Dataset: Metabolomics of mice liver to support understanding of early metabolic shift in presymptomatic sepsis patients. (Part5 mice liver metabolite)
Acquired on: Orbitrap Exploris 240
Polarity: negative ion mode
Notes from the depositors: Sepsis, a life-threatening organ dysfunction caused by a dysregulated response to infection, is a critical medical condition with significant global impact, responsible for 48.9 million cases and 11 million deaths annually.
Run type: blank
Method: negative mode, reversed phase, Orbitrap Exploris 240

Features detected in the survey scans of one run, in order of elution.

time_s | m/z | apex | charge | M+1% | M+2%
322 | 203.844 | 3.8e4 | - | - | -
322 | 232.859 | 3.6e4 | - | - | -
322 | 420.841 | 3.6e4 | - | - | -
322 | 191.860 | 2.7e4 | - | - | -
322 | 115.921 | 2.2e4 | - | - | -
322 | 234.856 | 2.1e4 | - | - | -
323 | 224.895 | 7.7e4 | - | - | -
323 | 257.819 | 7.6e4 | - | - | -
323 | 262.858 | 3.1e4 | - | - | -
323 | 534.780 | 3.0e4 | - | - | -
323 | 217.871 | 2.3e4 | - | - | -
323 | 534.805 | 2.1e4 | - | - | -
323 | 191.936 | 2.1e4 | - | - | -
325 | 242.852 | 3.5e4 | - | - | -
325 | 523.774 | 2.5e4 | - | - | -
325 | 193.857 | 2.4e4 | - | - | -
325 | 214.867 | 2.3e4 | - | - | -
326 | 472.834 | 4.1e4 | - | - | -
326 | 228.846 | 9.2e4 | - | - | -
326 | 265.851 | 6.2e4 | - | - | -
326 | 281.903 | 2.5e4 | - | - | -
326 | 195.904 | 2.2e4 | - | - | -
327 | 213.915 | 1.0e5 | - | - | -
327 | 289.934 | 5.3e4 | - | - | -
327 | 233.861 | 4.6e4 | - | - | -
327 | 209.923 | 2.2e4 | - | - | -
328 | 169.925 | 5.9e4 | - | - | -
328 | 234.924 | 5.9e4 | - | - | -
328 | 226.901 | 5.3e4 | - | - | -
328 | 185.884 | 4.7e4 | - | - | -
328 | 159.897 | 4.0e4 | - | - | -
328 | 235.858 | 3.1e4 | - | - | -
328 | 724.702 | 2.9e4 | - | - | -
328 | 265.877 | 2.6e4 | - | - | -
330 | 248.887 | 1.0e5 | - | - | -
330 | 199.007 | 3.8e4 | - | - | -
331 | 434.979 | 8.7e4 | - | - | -
331 | 334.960 | 6.5e4 | - | - | -
331 | 332.964 | 6.5e4 | - | - | -
331 | 609.913 | 5.2e4 | - | - | -
331 | 453.954 | 5.1e4 | - | - | -
331 | 175.942 | 4.7e4 | - | - | -
331 | 432.039 | 4.2e4 | - | - | -
331 | 321.872 | 3.5e4 | - | - | -
331 | 447.988 | 3.4e4 | - | - | -
331 | 377.000 | 2.9e4 | - | - | -
331 | 89.941 | 2.8e4 | - | - | -
331 | 320.013 | 2.7e4 | - | - | -
331 | 171.116 | 1.0e5 | - | - | -
331 | 766.040 | 1.0e5 | - | - | -
331 | 305.989 | 9.3e4 | - | - | -
331 | 262.018 | 8.6e4 | - | - | -
331 | 325.014 | 8.2e4 | - | - | -
331 | 299.919 | 8.2e4 | - | - | -
331 | 255.045 | 8.1e4 | - | - | -
331 | 473.989 | 8.0e4 | - | - | -
331 | 316.057 | 7.9e4 | - | - | -
331 | 229.937 | 7.8e4 | - | - | -
331 | 265.023 | 7.7e4 | - | - | -
331 | 556.166 | 7.6e4 | - | - | -
331 | 429.978 | 7.4e4 | - | - | -
331 | 334.035 | 6.8e4 | - | - | -
331 | 157.931 | 6.6e4 | - | - | -
331 | 240.109 | 6.6e4 | - | - | -
331 | 626.148 | 6.1e4 | - | - | -
331 | 302.080 | 6.0e4 | - | - | -
331 | 272.048 | 5.7e4 | - | - | -
331 | 309.983 | 5.7e4 | - | - | -
331 | 550.130 | 5.6e4 | - | - | -
331 | 306.028 | 5.6e4 | - | - | -
331 | 367.027 | 5.5e4 | - | - | -
331 | 378.007 | 5.2e4 | - | - | -
331 | 361.070 | 5.1e4 | - | - | -
331 | 143.952 | 4.8e4 | - | - | -
331 | 295.999 | 4.2e4 | - | - | -
331 | 659.093 | 4.2e4 | - | - | -
331 | 341.042 | 3.8e4 | - | - | -
331 | 448.010 | 3.7e4 | - | - | -
331 | 737.037 | 3.7e4 | - | - | -
331 | 277.060 | 3.6e4 | - | - | -
331 | 186.934 | 3.5e4 | - | - | -
331 | 203.087 | 3.0e4 | - | - | -
331 | 305.870 | 2.7e4 | - | - | -
331 | 424.951 | 2.7e4 | - | - | -
331 | 203.074 | 2.6e4 | - | - | -
331 | 141.936 | 2.5e4 | - | - | -
332 | 322.998 | 7.6e4 | - | - | -
332 | 185.947 | 6.2e4 | - | - | -
332 | 316.019 | 6.0e4 | - | - | -
332 | 319.994 | 5.6e4 | - | - | -
332 | 306.009 | 4.1e4 | - | - | -
332 | 241.083 | 4.1e4 | - | - | -
332 | 621.913 | 4.0e4 | - | - | -
332 | 305.021 | 3.5e4 | - | - | -
332 | 580.910 | 3.3e4 | - | - | -
332 | 593.107 | 3.3e4 | - | - | -
332 | 84.991 | 3.2e4 | - | - | -
332 | 611.913 | 3.1e4 | - | - | -
332 | 189.940 | 3.1e4 | - | - | -
332 | 287.088 | 2.9e4 | - | - | -
332 | 386.004 | 2.8e4 | - | - | -
332 | 455.952 | 2.7e4 | - | - | -
332 | 454.027 | 2.7e4 | - | - | -
332 | 502.967 | 2.2e4 | - | - | -
333 | 355.076 | 7.0e4 | - | - | -
333 | 531.970 | 4.2e4 | - | - | -
333 | 341.836 | 3.0e4 | - | - | -
333 | 94.917 | 2.9e4 | - | - | -
333 | 180.034 | 2.7e4 | - | - | -
333 | 195.913 | 2.6e4 | - | - | -
333 | 166.833 | 2.5e4 | - | - | -
333 | 237.907 | 2.1e4 | - | - | -
333 | 339.838 | 7.5e4 | - | - | -
333 | 240.855 | 6.9e4 | - | - | -
333 | 141.868 | 6.1e4 | - | - | -
333 | 155.897 | 4.9e4 | - | - | -
333 | 174.865 | 4.9e4 | - | - | -
333 | 210.950 | 4.6e4 | - | - | -
333 | 228.960 | 4.3e4 | - | - | -
333 | 265.877 | 4.2e4 | - | - | -
333 | 158.847 | 4.1e4 | - | - | -
333 | 252.830 | 3.8e4 | - | - | -
333 | 191.855 | 2.6e4 | - | - | -
333 | 100.905 | 2.5e4 | - | - | -
334 | 231.871 | 9.9e4 | - | - | -
334 | 172.830 | 9.6e4 | - | - | -
334 | 298.835 | 4.7e4 | - | - | -
334 | 375.977 | 3.5e4 | - | - | -
337 | 199.899 | 9.9e4 | - | - | -
337 | 153.913 | 7.3e4 | - | - | -
337 | 157.863 | 4.1e4 | - | - | -
337 | 220.909 | 3.2e4 | - | - | -
337 | 215.905 | 3.1e4 | - | - | -
337 | 159.860 | 2.9e4 | - | - | -
337 | 177.845 | 2.9e4 | - | - | -
337 | 218.868 | 2.5e4 | - | - | -
337 | 124.891 | 2.3e4 | - | - | -
337 | 179.842 | 2.3e4 | - | - | -
337 | 217.851 | 2.2e4 | - | - | -
338 | 285.853 | 5.6e4 | - | - | -
338 | 145.881 | 3.8e4 | - | - | -
338 | 259.816 | 3.6e4 | - | - | -
339 | 195.811 | 7.7e4 | - | - | -
339 | 242.887 | 7.5e4 | - | - | -
339 | 143.884 | 5.7e4 | - | - | -
339 | 275.918 | 4.2e4 | - | - | -
339 | 169.907 | 3.2e4 | - | - | -
339 | 455.787 | 3.1e4 | - | - | -
339 | 244.884 | 2.9e4 | - | - | -
339 | 163.897 | 2.4e4 | - | - | -
339 | 234.856 | 2.2e4 | - | - | -
340 | 255.822 | 8.1e4 | - | - | -
340 | 277.877 | 2.3e4 | - | - | -
340 | 275.880 | 5.8e4 | - | - | -
342 | 599.717 | 3.1e4 | - | - | -
342 | 558.717 | 2.5e4 | - | - | -
343 | 312.852 | 2.2e4 | - | - | -
343 | 305.861 | 3.1e4 | - | - | -
344 | 265.890 | 4.7e4 | - | - | -
345 | 232.859 | 3.3e4 | - | - | -
345 | 437.814 | 2.2e4 | - | - | -
346 | 155.909 | 2.8e4 | - | - | -
346 | 512.794 | 2.7e4 | - | - | -
347 | 465.787 | 9.9e4 | - | - | -
347 | 498.785 | 4.4e4 | - | - | -
347 | 654.720 | 2.8e4 | - | - | -
347 | 159.887 | 2.5e4 | - | - | -
347 | 509.797 | 2.4e4 | - | - | -
348 | 495.791 | 2.3e4 | - | - | -
349 | 218.868 | 2.6e4 | - | - | -
350 | 660.710 | 2.3e4 | - | - | -
350 | 280.869 | 2.7e4 | - | - | -
351 | 500.785 | 3.2e4 | - | - | -
351 | 267.887 | 2.2e4 | - | - | -
357 | 247.885 | 2.5e4 | - | - | -
357 | 134.895 | 2.2e4 | - | - | -
360 | 228.897 | 2.5e4 | - | - | -
361 | 223.840 | 4.7e4 | - | - | -
361 | 227.879 | 2.5e4 | - | - | -
361 | 679.705 | 2.4e4 | - | - | -
363 | 474.760 | 2.2e4 | - | - | -
363 | 455.758 | 2.7e4 | - | - | -
363 | 255.861 | 2.3e4 | - | - | -
364 | 222.985 | 3.6e4 | - | - | -
366 | 342.824 | 2.5e4 | - | - | -
367 | 408.789 | 3.2e4 | - | - | -
367 | 168.876 | 2.3e4 | - | - | -
368 | 308.864 | 8.0e4 | - | - | -
369 | 262.858 | 2.9e4 | - | - | -
369 | 171.012 | 2.9e4 | - | - | -
369 | 472.761 | 2.5e4 | - | - | -
370 | 341.836 | 2.2e4 | - | - | -
371 | 243.033 | 4.3e4 | - | - | -
371 | 180.862 | 2.9e4 | - | - | -
371 | 145.051 | 2.6e4 | - | - | -
372 | 265.851 | 7.4e4 | - | - | -
373 | 143.865 | 4.4e4 | - | - | -
373 | 174.829 | 4.3e4 | - | - | -
373 | 220.845 | 3.5e4 | - | - | -
373 | 129.056 | 2.2e4 | - | - | -
374 | 212.864 | 2.8e4 | - | - | -
374 | 306.773 | 2.3e4 | - | - | -
374 | 166.051 | 2.2e4 | - | - | -
374 | 246.853 | 2.2e4 | - | - | -
375 | 257.819 | 7.4e4 | - | - | -
375 | 273.827 | 3.0e4 | - | - | -
375 | 278.828 | 2.4e4 | - | - | -
375 | 145.923 | 2.2e4 | - | - | -
376 | 185.884 | 4.2e4 | - | - | -
376 | 244.849 | 2.3e4 | - | - | -
376 | 261.900 | 2.2e4 | - | - | -
378 | 291.885 | 8.6e4 | 1 | 20 | -
378 | 282.989 | 3.3e4 | - | - | -
379 | 216.870 | 3.5e4 | - | - | -
379 | 673.706 | 2.4e4 | - | - | -
379 | 654.720 | 2.3e4 | - | - | -
380 | 99.926 | 2.2e4 | - | - | -
382 | 365.885 | 2.5e4 | - | - | -
382 | 165.019 | 4.6e4 | - | - | -
382 | 121.029 | 2.8e4 | - | - | -
382 | 321.841 | 2.6e4 | - | - | -
384 | 203.844 | 4.4e4 | - | - | -
384 | 275.824 | 2.5e4 | - | - | -
385 | 267.848 | 4.9e4 | - | - | -
385 | 187.842 | 4.5e4 | - | - | -
387 | 295.881 | 4.3e4 | - | - | -
387 | 210.879 | 3.9e4 | - | - | -
387 | 271.874 | 3.4e4 | - | - | -
387 | 186.904 | 3.4e4 | - | - | -
387 | 98.939 | 3.1e4 | - | - | -
387 | 184.878 | 2.4e4 | - | - | -
387 | 128.871 | 2.8e4 | - | - | -
388 | 213.964 | 9.3e4 | - | - | -
388 | 667.705 | 2.7e4 | - | - | -
388 | 341.835 | 2.1e4 | - | - | -
389 | 318.798 | 7.2e4 | - | - | -
389 | 554.720 | 6.5e4 | 1 | 34 | 65
389 | 269.975 | 6.5e4 | - | - | -
389 | 305.952 | 3.4e4 | - | - | -
389 | 318.872 | 2.6e4 | - | - | -
389 | 657.717 | 2.5e4 | - | - | -
389 | 271.972 | 2.4e4 | - | - | -
389 | 134.914 | 2.3e4 | - | - | -
389 | 456.788 | 2.4e4 | - | - | -
389 | 121.913 | 2.3e4 | - | - | -
389 | 166.833 | 2.3e4 | - | - | -
389 | 237.855 | 2.3e4 | - | - | -
390 | 248.849 | 2.7e4 | - | - | -
390 | 417.853 | 2.1e4 | - | - | -
391 | 271.166 | 5.6e4 | - | - | -
391 | 281.863 | 2.7e4 | - | - | -
391 | 509.798 | 2.5e4 | - | - | -
391 | 212.921 | 2.3e4 | - | - | -
391 | 488.829 | 2.2e4 | - | - | -
393 | 242.852 | 5.9e4 | - | - | -
393 | 244.849 | 2.4e4 | - | - | -
394 | 161.894 | 3.7e4 | - | - | -
394 | 252.881 | 2.8e4 | - | - | -
394 | 468.817 | 2.5e4 | - | - | -
396 | 102.934 | 4.9e4 | - | - | -
396 | 184.856 | 4.4e4 | - | - | -
396 | 303.926 | 3.9e4 | - | - | -
396 | 222.902 | 2.5e4 | - | - | -
396 | 121.913 | 2.3e4 | - | - | -
396 | 155.897 | 4.9e4 | - | - | -
396 | 134.875 | 3.6e4 | - | - | -
396 | 184.878 | 2.4e4 | - | - | -
396 | 522.776 | 2.2e4 | - | - | -
397 | 349.932 | 2.4e4 | - | - | -
397 | 129.056 | 2.4e4 | - | - | -
398 | 195.855 | 3.2e4 | - | - | -
398 | 203.074 | 2.2e4 | - | - | -
399 | 237.873 | 2.3e4 | - | - | -
399 | 124.891 | 2.2e4 | - | - | -
400 | 136.872 | 5.3e4 | - | - | -
400 | 102.934 | 4.7e4 | - | - | -
400 | 159.066 | 3.1e4 | - | - | -
400 | 214.867 | 8.3e4 | - | - | -
400 | 216.863 | 5.1e4 | - | - | -
400 | 220.814 | 3.3e4 | - | - | -
400 | 237.855 | 2.5e4 | - | - | -
400 | 294.841 | 2.4e4 | - | - | -
401 | 165.844 | 9.7e4 | - | - | -
401 | 163.897 | 7.8e4 | - | - | -
401 | 185.875 | 7.5e4 | - | - | -
401 | 191.860 | 7.2e4 | - | - | -
401 | 99.926 | 6.5e4 | - | - | -
401 | 269.877 | 5.8e4 | - | - | -
401 | 134.895 | 5.7e4 | - | - | -
401 | 186.904 | 5.6e4 | - | - | -
401 | 121.905 | 5.4e4 | - | - | -
401 | 173.876 | 3.9e4 | - | - | -
401 | 212.911 | 3.8e4 | - | - | -
401 | 165.894 | 3.7e4 | - | - | -
401 | 218.817 | 3.4e4 | - | - | -
401 | 147.947 | 3.2e4 | - | - | -
401 | 271.835 | 3.2e4 | - | - | -
401 | 244.884 | 3.0e4 | - | - | -
401 | 199.851 | 2.8e4 | - | - | -
401 | 211.831 | 2.7e4 | - | - | -
401 | 200.851 | 2.5e4 | - | - | -
401 | 292.883 | 2.4e4 | - | - | -
401 | 176.875 | 2.3e4 | - | - | -
401 | 305.870 | 2.1e4 | - | - | -
401 | 358.842 | 2.1e4 | - | - | -
402 | 273.881 | 2.8e4 | - | - | -
402 | 263.853 | 2.7e4 | - | - | -
403 | 346.864 | 2.2e4 | - | - | -
404 | 193.839 | 5.7e4 | - | - | -
404 | 205.883 | 3.6e4 | - | - | -
404 | 261.864 | 3.6e4 | - | - | -
404 | 181.853 | 3.3e4 | - | - | -
405 | 195.837 | 3.0e4 | - | - | -
405 | 121.029 | 6.9e4 | - | - | -
405 | 207.012 | 4.4e4 | - | - | -
405 | 261.900 | 2.4e4 | - | - | -
407 | 191.843 | 4.9e4 | - | - | -
407 | 220.909 | 2.2e4 | - | - | -
407 | 165.933 | 3.1e4 | - | - | -
407 | 211.831 | 2.4e4 | - | - | -
408 | 171.879 | 5.1e4 | - | - | -
408 | 191.932 | 3.0e4 | - | - | -
408 | 212.921 | 2.6e4 | - | - | -
409 | 240.872 | 8.6e4 | - | - | -
409 | 318.872 | 2.4e4 | - | - | -
409 | 474.760 | 2.3e4 | - | - | -
410 | 271.065 | 6.6e4 | - | - | -
410 | 237.873 | 3.6e4 | - | - | -
410 | 232.840 | 3.3e4 | - | - | -
410 | 175.961 | 2.7e4 | - | - | -
410 | 236.880 | 2.4e4 | - | - | -
410 | 292.883 | 2.3e4 | - | - | -
410 | 437.814 | 2.3e4 | - | - | -
410 | 270.971 | 5.8e4 | - | - | -
410 | 178.904 | 4.6e4 | - | - | -
410 | 377.041 | 3.9e4 | - | - | -
410 | 340.836 | 3.8e4 | - | - | -
410 | 94.917 | 2.7e4 | - | - | -
410 | 472.761 | 2.5e4 | - | - | -
411 | 236.979 | 6.5e4 | - | - | -
411 | 331.036 | 3.8e4 | - | - | -
412 | 347.919 | 9.2e4 | - | - | -
412 | 291.884 | 8.9e4 | - | - | -
412 | 337.890 | 8.4e4 | - | - | -
412 | 301.914 | 7.9e4 | - | - | -
412 | 126.874 | 4.3e4 | - | - | -
412 | 256.867 | 4.1e4 | - | - | -
412 | 159.878 | 2.8e4 | - | - | -
412 | 212.911 | 2.6e4 | - | - | -
412 | 269.838 | 2.6e4 | - | - | -
412 | 367.907 | 2.3e4 | - | - | -
412 | 500.784 | 2.2e4 | - | - | -
412 | 481.793 | 2.2e4 | - | - | -
412 | 193.857 | 5.9e4 | - | - | -
412 | 357.948 | 4.6e4 | - | - | -
412 | 608.735 | 2.7e4 | - | - | -
412 | 324.881 | 2.4e4 | - | - | -
412 | 111.020 | 2.4e4 | - | - | -
414 | 276.896 | 2.4e4 | - | - | -
414 | 558.716 | 2.2e4 | - | - | -
414 | 357.128 | 6.3e4 | - | - | -
414 | 243.135 | 6.3e4 | - | - | -
414 | 204.897 | 4.3e4 | - | - | -
414 | 124.886 | 3.1e4 | - | - | -
414 | 348.839 | 2.3e4 | - | - | -
414 | 208.977 | 2.2e4 | - | - | -
415 | 102.934 | 6.3e4 | - | - | -
415 | 199.887 | 4.9e4 | - | - | -
415 | 299.825 | 3.2e4 | - | - | -
415 | 394.903 | 3.2e4 | - | - | -
415 | 522.776 | 2.6e4 | - | - | -
415 | 439.888 | 2.5e4 | - | - | -
416 | 279.866 | 3.5e4 | - | - | -
416 | 410.812 | 2.5e4 | - | - | -
416 | 223.901 | 7.2e4 | - | - | -
416 | 604.792 | 2.3e4 | - | - | -
416 | 484.834 | 2.2e4 | - | - | -
417 | 365.884 | 2.4e4 | - | - | -
417 | 525.773 | 2.4e4 | - | - | -
418 | 131.071 | 2.7e4 | - | - | -
418 | 679.705 | 2.3e4 | - | - | -
418 | 134.914 | 3.1e4 | - | - | -
418 | 252.830 | 2.5e4 | - | - | -
419 | 532.789 | 2.7e4 | - | - | -
419 | 488.778 | 2.5e4 | - | - | -
420 | 154.974 | 4.2e4 | - | - | -
420 | 88.933 | 2.6e4 | - | - | -
420 | 346.864 | 2.4e4 | - | - | -
420 | 297.926 | 2.2e4 | - | - | -
420 | 171.066 | 6.2e4 | - | - | -
420 | 199.043 | 5.4e4 | - | - | -
420 | 130.875 | 3.7e4 | - | - | -
420 | 224.909 | 2.8e4 | - | - | -
420 | 477.778 | 2.6e4 | - | - | -
420 | 174.951 | 2.5e4 | - | - | -
421 | 180.989 | 7.4e4 | - | - | -
421 | 151.884 | 6.8e4 | - | - | -
421 | 159.869 | 6.8e4 | - | - | -
421 | 452.850 | 2.4e4 | - | - | -
421 | 526.774 | 2.4e4 | - | - | -
